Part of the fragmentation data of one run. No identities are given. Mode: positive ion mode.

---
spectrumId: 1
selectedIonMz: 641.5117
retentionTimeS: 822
x: [641.5102, 639.4089, 177.1218, 291.1257, 337.2758, 359.2271, 640.0004, 189.8302, 101.0627, 341.2878]
int: [999, 70, 38, 36, 35, 31, 30, 28, 24, 24]

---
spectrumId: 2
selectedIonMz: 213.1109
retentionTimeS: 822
x: [213.1118, 130.0864, 170.0794, 173.1038, 144.0790, 197.1177, 186.0632]
int: [999, 113, 62, 60, 43, 43, 40]

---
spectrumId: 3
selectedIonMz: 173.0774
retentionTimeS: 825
x: [173.0798, 130.0641, 159.9647, 131.0776]
int: [999, 42, 36, 28]

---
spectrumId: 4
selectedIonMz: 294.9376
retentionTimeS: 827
x: [90.9767, 226.9532, 230.9600, 158.9496, 163.0937, 293.1675, 247.9675, 159.9643, 213.1069, 293.2129]
int: [999, 794, 110, 106, 106, 99, 95, 91, 91, 87]

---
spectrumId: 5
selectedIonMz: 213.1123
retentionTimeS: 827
x: [213.1119, 171.0803, 211.0954, 172.0830, 196.1305, 151.9320]
int: [999, 85, 82, 61, 61, 52]

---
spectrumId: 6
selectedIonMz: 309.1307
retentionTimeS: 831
x: [80.9382, 218.8929, 191.0190, 249.0058, 252.1433, 307.1616, 267.1393, 286.8635, 140.9010]
int: [999, 793, 764, 735, 558, 558, 529, 529, 470]

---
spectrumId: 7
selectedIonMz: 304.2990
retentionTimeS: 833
x: [304.2950, 212.2407, 232.9021, 90.9776, 261.8928, 91.0524, 260.8799, 263.1268, 124.1131, 235.0317]
int: [999, 191, 80, 77, 75, 60, 58, 58, 51, 48]

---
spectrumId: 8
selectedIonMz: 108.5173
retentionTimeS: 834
x: [98.9462, 100.9553]
int: [999, 813]

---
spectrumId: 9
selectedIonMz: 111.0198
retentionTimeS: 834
x: [97.0078, 108.0211, 106.0160, 97.1198]
int: [999, 518, 432, 296]

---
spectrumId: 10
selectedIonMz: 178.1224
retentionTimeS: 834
x: [178.1238, 119.0469, 135.0926, 137.1022, 93.0567, 160.1096]
int: [999, 248, 124, 85, 81, 81]

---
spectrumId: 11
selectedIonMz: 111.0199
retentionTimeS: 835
x: [106.0139, 88.0037, 97.0102, 109.0195]
int: [999, 799, 768, 476]

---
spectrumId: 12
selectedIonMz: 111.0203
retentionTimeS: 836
x: [106.0150, 97.0089, 88.0057, 109.0146, 92.9694]
int: [999, 908, 666, 409, 166]

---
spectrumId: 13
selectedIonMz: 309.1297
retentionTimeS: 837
x: [309.1286, 101.0709, 82.9443, 90.9757, 151.1462, 268.2973, 154.0786, 201.0004, 138.0524, 307.1823]
int: [999, 122, 105, 105, 105, 101, 97, 97, 93, 89]

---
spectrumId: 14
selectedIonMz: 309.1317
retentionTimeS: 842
x: [309.1298, 174.9407, 90.9759, 307.1495, 307.2084, 212.0018, 231.0518, 307.3062, 92.0557, 204.0209]
int: [999, 111, 90, 90, 80, 77, 77, 74, 71, 71]

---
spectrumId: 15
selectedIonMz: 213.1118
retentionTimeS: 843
x: [213.1115, 130.0858, 144.0803, 171.1467, 158.9411, 187.0013, 131.0887, 173.0901]
int: [999, 135, 106, 90, 87, 55, 52, 45]

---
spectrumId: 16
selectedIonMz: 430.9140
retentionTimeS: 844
x: [226.9498, 429.3210, 294.9394, 362.9258, 90.9801, 158.9606, 259.8837, 184.8827, 362.1241, 295.1251]
int: [999, 264, 257, 198, 187, 187, 143, 125, 118, 110]

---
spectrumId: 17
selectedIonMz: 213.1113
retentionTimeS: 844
x: [213.1116, 113.8945, 124.1113, 130.0849, 99.0541, 170.1829]
int: [999, 81, 53, 42, 40, 40]

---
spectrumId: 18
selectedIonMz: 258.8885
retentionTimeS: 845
x: [90.9750, 217.0756, 244.0568, 123.1013, 241.0707, 178.0511, 215.1303, 217.1422, 149.0155, 85.0995]
int: [999, 140, 112, 109, 98, 91, 91, 91, 84, 77]

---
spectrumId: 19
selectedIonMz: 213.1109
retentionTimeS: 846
x: [213.1112, 175.8853, 97.1020, 130.0855, 157.0718]
int: [999, 78, 75, 67, 33]

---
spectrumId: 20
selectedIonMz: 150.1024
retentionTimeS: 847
x: [150.1037, 80.9478, 133.0744, 132.0999, 87.0259, 92.0513, 111.0910, 111.0226, 108.9082, 117.0522]
int: [999, 247, 247, 137, 110, 110, 105, 96, 87, 82]

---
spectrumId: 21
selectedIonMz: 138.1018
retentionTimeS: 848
x: [138.1028, 95.0601]
int: [999, 94]

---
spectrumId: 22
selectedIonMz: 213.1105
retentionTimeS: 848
x: [213.1100, 196.1474, 130.0827, 171.1365, 194.1249, 89.0584, 210.8608, 167.0704, 86.0959, 144.0667]
int: [999, 71, 59, 59, 58, 52, 42, 40, 37, 33]

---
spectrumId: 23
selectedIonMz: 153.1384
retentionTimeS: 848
x: [153.1364, 110.0969, 125.1089, 92.0388, 111.0658]
int: [999, 51, 36, 35, 26]

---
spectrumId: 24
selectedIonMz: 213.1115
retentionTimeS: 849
x: [213.1110, 153.1627, 153.1099, 177.0946, 195.1283, 198.0761, 118.0650, 120.0458, 145.0424]
int: [999, 55, 50, 50, 38, 37, 33, 23, 23]

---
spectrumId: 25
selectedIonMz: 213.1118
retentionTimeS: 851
x: [213.1133, 130.0843, 131.0861, 127.0377, 135.0072, 168.0595, 171.0749, 171.1491, 149.1130, 132.0709]
int: [999, 125, 80, 75, 67, 60, 57, 57, 55, 42]

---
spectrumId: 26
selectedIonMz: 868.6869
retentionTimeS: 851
x: [868.6869, 804.5474, 866.1006, 866.7862, 745.4857, 866.4744, 385.2764, 866.6693, 502.3376, 832.5591]
int: [999, 39, 26, 25, 18, 17, 17, 17, 16, 16]

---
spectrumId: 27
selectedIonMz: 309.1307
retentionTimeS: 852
x: [309.1301, 90.9764, 307.1959, 240.9034, 176.0184, 175.9533, 196.0653, 190.9204, 173.0669, 106.9502]
int: [999, 164, 126, 109, 92, 89, 89, 85, 82, 78]

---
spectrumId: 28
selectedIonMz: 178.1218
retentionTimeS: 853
x: [178.1239, 135.0879, 119.0513, 91.0520, 139.0846, 109.9700, 138.0847, 155.9307, 120.0381]
int: [999, 162, 140, 96, 93, 87, 72, 65, 44]

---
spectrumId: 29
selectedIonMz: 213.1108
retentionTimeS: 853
x: [213.1132, 130.0881, 188.9916, 197.0775, 173.0925, 145.0425, 199.0981]
int: [999, 137, 57, 55, 52, 50, 24]

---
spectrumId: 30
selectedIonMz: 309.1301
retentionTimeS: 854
x: [309.1304, 307.1898, 179.0341, 263.1604, 269.1034, 185.1091, 240.9032, 268.9967, 267.1431, 203.0493]
int: [999, 210, 112, 112, 112, 105, 95, 88, 84, 81]

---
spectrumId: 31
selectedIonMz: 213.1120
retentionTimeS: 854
x: [213.1136, 130.0878, 130.0688, 168.9899, 173.0999, 131.0932, 138.0987, 195.1280, 131.0542]
int: [999, 134, 64, 41, 41, 38, 34, 30, 27]

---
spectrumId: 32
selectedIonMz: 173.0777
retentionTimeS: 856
x: [173.0785, 130.0594, 82.9925, 130.1032, 132.9875, 112.0841, 129.0665]
int: [999, 114, 95, 70, 60, 49, 32]

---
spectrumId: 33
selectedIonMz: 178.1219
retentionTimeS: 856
x: [178.1245, 119.0516, 101.0971, 122.0678, 153.9416, 162.1013]
int: [999, 230, 137, 84, 75, 53]

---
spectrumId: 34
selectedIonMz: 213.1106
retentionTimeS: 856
x: [213.1111, 130.0880, 129.0443, 144.0801, 197.0788, 111.0905, 189.9810]
int: [999, 164, 78, 55, 53, 43, 41]

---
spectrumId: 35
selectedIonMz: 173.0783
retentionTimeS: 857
x: [173.0788, 130.0596, 133.9739, 131.0382, 146.0764]
int: [999, 86, 83, 65, 52]

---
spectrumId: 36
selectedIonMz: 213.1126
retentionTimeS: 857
x: [213.1113, 130.0864, 153.0748, 157.0767, 83.0833, 174.1018, 141.0654, 164.0559, 211.1275, 133.9509]
int: [999, 96, 73, 67, 48, 48, 44, 44, 36, 33]

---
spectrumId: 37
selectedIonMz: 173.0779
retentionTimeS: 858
x: [173.0772, 130.0611, 143.8396, 131.0801, 132.0607, 109.0971]
int: [999, 118, 64, 53, 38, 36]

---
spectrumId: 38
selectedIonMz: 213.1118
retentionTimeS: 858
x: [213.1127, 132.0713, 130.0846, 108.0808, 172.0902, 119.0594, 196.0847, 198.0916, 161.0932, 147.0043]
int: [999, 118, 113, 72, 69, 46, 46, 46, 39, 35]

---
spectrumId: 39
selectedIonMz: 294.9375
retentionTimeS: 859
x: [90.9765, 226.9506, 158.9635, 255.1273, 226.9926, 247.9636, 198.0816, 155.9759, 176.9801, 177.0318]
int: [999, 838, 621, 100, 94, 91, 88, 82, 82, 73]

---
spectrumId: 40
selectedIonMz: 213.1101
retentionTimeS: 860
x: [213.1115, 179.0999, 97.0989, 154.1013, 130.0854, 155.0533, 172.0877, 173.1085, 150.0652, 130.0658]
int: [999, 50, 48, 48, 45, 45, 45, 43, 27, 25]

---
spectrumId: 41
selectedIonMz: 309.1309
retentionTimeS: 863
x: [309.1271, 107.9709, 307.2063, 90.9772, 168.0306, 205.1967, 124.0868, 123.1175, 156.0823, 199.0911]
int: [999, 141, 104, 91, 91, 91, 87, 83, 83, 83]

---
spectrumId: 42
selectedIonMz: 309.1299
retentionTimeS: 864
x: [309.1295, 174.0214, 132.9971, 274.1011, 163.0643, 279.0889, 124.0869, 205.1555, 245.0694, 117.9604]
int: [999, 126, 111, 105, 79, 76, 73, 70, 62, 59]

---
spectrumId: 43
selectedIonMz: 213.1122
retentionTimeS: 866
x: [213.1107, 170.1886, 145.0377, 154.1745, 154.1195, 109.1011, 170.9156, 146.0822, 142.9968]
int: [999, 83, 77, 77, 67, 64, 56, 37, 32]

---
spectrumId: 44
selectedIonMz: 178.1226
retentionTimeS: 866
x: [178.1245, 119.0473, 120.0788, 150.1003, 137.0904, 161.1015, 136.0996, 117.9856]
int: [999, 188, 117, 117, 76, 67, 53, 50]

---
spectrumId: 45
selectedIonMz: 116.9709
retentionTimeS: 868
x: [116.9730, 92.9424]
int: [999, 89]

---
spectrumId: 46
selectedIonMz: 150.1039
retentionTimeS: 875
x: [150.1041, 137.0983, 126.9643, 134.0757, 80.9476, 135.0746, 124.0917, 110.0971]
int: [999, 176, 143, 143, 137, 137, 132, 60]

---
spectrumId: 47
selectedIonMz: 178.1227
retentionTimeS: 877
x: [178.1241, 119.0482, 137.0697, 137.1040, 96.0209, 101.0704, 138.1016, 148.0865, 96.9367, 132.0524]
int: [999, 93, 59, 55, 51, 51, 49, 49, 46, 46]

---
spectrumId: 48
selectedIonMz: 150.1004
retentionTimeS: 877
x: [150.1016, 123.0902, 109.0803, 108.9024, 111.0971, 110.0585, 110.0967, 110.0763, 133.0777, 111.0522]
int: [999, 230, 226, 218, 143, 135, 131, 99, 79, 59]

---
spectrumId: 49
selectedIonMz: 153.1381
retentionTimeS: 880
x: [153.1385, 135.0551]
int: [999, 29]

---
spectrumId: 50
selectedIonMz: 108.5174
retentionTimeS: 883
x: [98.0109, 106.0143, 97.0122, 98.9534, 85.9447, 79.9393]
int: [999, 475, 450, 213, 205, 147]

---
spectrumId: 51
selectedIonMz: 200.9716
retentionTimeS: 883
x: [200.9730, 155.9742, 159.9482, 177.9555, 156.9850, 181.0700, 177.9789, 132.9777, 103.9455, 130.9419]
int: [999, 327, 260, 238, 75, 72, 61, 57, 48, 48]

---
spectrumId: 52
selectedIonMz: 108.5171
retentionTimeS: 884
x: [98.0125, 87.0044, 106.0135, 99.0137, 87.9969, 85.0052, 97.0068, 98.9578, 100.0063]
int: [999, 679, 312, 288, 256, 224, 224, 184, 128]

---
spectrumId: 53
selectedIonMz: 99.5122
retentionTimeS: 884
x: [97.0092, 88.0050, 96.0096, 89.0038, 87.0062, 98.0104, 77.9996, 93.0017, 74.9364, 83.9986]
int: [999, 233, 65, 55, 53, 44, 19, 19, 18, 18]

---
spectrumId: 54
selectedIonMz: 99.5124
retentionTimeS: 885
x: [97.0100, 98.0064, 88.0054, 96.0097, 89.0053, 87.0075, 88.0315, 74.9363, 76.9303, 92.9501]
int: [999, 443, 290, 147, 126, 104, 61, 47, 35, 32]

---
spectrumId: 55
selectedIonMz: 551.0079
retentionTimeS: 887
x: [536.9977, 527.9911, 117.9585, 115.9616, 528.9952, 537.9908, 528.5007, 539.4990, 538.4930, 95.0089]
int: [999, 580, 334, 321, 249, 247, 236, 211, 139, 134]

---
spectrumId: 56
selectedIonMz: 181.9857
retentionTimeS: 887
x: [158.9725, 96.9726, 140.9609, 159.9683, 181.9826, 156.9818, 179.9752, 176.9798, 152.9494, 117.9460]
int: [999, 487, 457, 375, 170, 142, 142, 130, 125, 105]

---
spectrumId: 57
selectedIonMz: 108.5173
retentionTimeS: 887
x: [98.0130, 97.0086, 78.0134, 106.0157, 87.0056, 97.9482, 96.0103, 86.0280, 93.0099, 95.0109]
int: [999, 231, 155, 132, 96, 92, 88, 82, 76, 64]

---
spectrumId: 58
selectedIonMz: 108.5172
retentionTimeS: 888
x: [98.0140, 87.0036, 86.0061, 96.0092, 95.0124, 78.0131, 97.0107, 100.0151, 97.9507, 89.0108]
int: [999, 745, 591, 483, 184, 168, 133, 119, 81, 78]

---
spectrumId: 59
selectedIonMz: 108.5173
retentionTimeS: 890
x: [87.0042, 96.0090, 98.0133, 86.0060, 95.0110, 104.9966, 107.0165, 78.0130, 99.0125, 106.0173]
int: [999, 839, 716, 620, 535, 122, 69, 68, 67, 57]

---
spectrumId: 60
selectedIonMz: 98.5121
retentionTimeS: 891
x: [87.0044, 96.0089, 97.0104, 95.0115, 86.0069, 77.9988, 88.0058, 90.9483, 82.9971, 88.0216]
int: [999, 782, 117, 63, 61, 47, 42, 38, 21, 11]

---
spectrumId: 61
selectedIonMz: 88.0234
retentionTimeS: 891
x: [86.0066, 77.9983, 77.0361, 85.0037, 76.9985]
int: [999, 55, 42, 41, 37]

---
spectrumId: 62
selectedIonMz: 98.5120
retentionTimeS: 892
x: [87.0043, 96.0091, 97.0092, 90.9489, 77.9990, 86.0063, 95.0107, 88.0056, 90.0073, 82.9972]
int: [999, 977, 71, 64, 54, 53, 41, 41, 20, 15]

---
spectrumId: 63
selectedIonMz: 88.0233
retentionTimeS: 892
x: [86.0070, 77.0004, 77.9978, 86.0543, 74.9762]
int: [999, 173, 60, 58, 48]

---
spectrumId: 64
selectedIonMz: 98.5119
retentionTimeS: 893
x: [87.0043, 96.0093, 77.9984, 90.9474, 86.0064, 88.0050, 95.0114, 97.0090, 77.0014, 88.9531]
int: [999, 785, 67, 53, 49, 46, 41, 29, 15, 13]

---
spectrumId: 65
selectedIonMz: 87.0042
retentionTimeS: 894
x: [87.0041, 84.0131]
int: [999, 122]

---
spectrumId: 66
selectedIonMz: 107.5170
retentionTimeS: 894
x: [86.0068, 79.0237, 95.0216, 95.0094, 101.9374, 104.0389, 90.9464, 97.0071, 82.9971, 96.0072]
int: [999, 804, 551, 413, 413, 379, 344, 344, 333, 333]

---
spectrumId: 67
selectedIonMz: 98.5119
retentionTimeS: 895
x: [87.0041, 96.0090, 77.9991, 86.0058, 95.0108, 90.9469, 97.0110, 88.0067]
int: [999, 811, 46, 42, 40, 31, 20, 11]

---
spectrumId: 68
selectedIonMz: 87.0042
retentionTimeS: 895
x: [87.0042, 82.9978]
int: [999, 77]

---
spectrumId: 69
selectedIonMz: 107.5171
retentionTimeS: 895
x: [86.0061, 105.0024, 97.9530, 105.9995, 79.0152, 88.9528, 98.0133, 97.9811, 77.0017, 87.9860]
int: [999, 366, 335, 230, 190, 172, 163, 158, 154, 140]

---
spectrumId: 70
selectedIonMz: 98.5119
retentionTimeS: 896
x: [87.0040, 96.0091, 77.9993, 86.0065, 90.9469, 95.0119, 90.0071, 88.0073, 82.9972, 77.0018]
int: [999, 898, 88, 81, 46, 43, 12, 12, 11, 11]

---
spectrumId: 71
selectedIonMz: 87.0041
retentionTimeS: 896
x: [87.0052, 79.0181, 77.9996]
int: [999, 92, 79]

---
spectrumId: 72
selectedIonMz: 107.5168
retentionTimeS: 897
x: [86.0064, 79.0220, 97.9833, 95.0126, 77.0025, 97.9543, 96.0108, 81.9999, 98.9861, 104.9983]
int: [999, 873, 856, 596, 495, 462, 453, 403, 285, 285]

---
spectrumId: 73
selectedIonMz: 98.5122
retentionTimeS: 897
x: [87.0043, 96.0096, 77.9994, 90.9472, 86.0064, 97.0101, 95.0117, 88.0049, 77.0018]
int: [999, 449, 133, 55, 54, 27, 27, 23, 10]

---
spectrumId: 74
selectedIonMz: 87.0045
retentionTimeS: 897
x: [87.0047, 77.9991, 84.9599, 85.0090]
int: [999, 90, 66, 7]

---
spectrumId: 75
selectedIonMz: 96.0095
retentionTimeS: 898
x: [87.0042, 86.0067, 96.0090, 90.9469, 77.9992, 88.9505, 89.9525, 76.9993, 86.0526, 81.9385]
int: [999, 461, 387, 238, 93, 63, 20, 16, 16, 14]

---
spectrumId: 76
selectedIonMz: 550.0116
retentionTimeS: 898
x: [526.9913, 527.4917, 115.9591, 247.9327, 133.9690, 321.9265, 527.9961, 470.9891, 538.4973, 525.9976]
int: [999, 164, 135, 127, 125, 102, 90, 73, 70, 70]

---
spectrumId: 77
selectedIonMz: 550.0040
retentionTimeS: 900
x: [526.9948, 527.4950, 133.9701, 247.9322, 470.9888, 74.9326, 528.0022, 525.9979, 538.5062, 115.9604]
int: [999, 298, 190, 66, 60, 60, 55, 54, 51, 47]

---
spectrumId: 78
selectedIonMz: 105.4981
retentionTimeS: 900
x: [90.9489, 99.9491, 87.9072, 85.9439, 97.9877, 87.0056, 103.0167, 93.9996, 81.0176, 95.0081]
int: [999, 619, 521, 489, 467, 445, 380, 358, 337, 326]

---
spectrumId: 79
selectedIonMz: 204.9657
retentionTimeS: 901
x: [180.9840, 84.9586, 162.9761, 163.9407, 161.0967, 131.9763, 102.9706, 158.9839, 126.0555, 198.9940]
int: [999, 571, 539, 388, 317, 290, 268, 263, 254, 254]

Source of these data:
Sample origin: Mus musculus
Instrument: maXis
Study: CalTech murine model autism study
Tags: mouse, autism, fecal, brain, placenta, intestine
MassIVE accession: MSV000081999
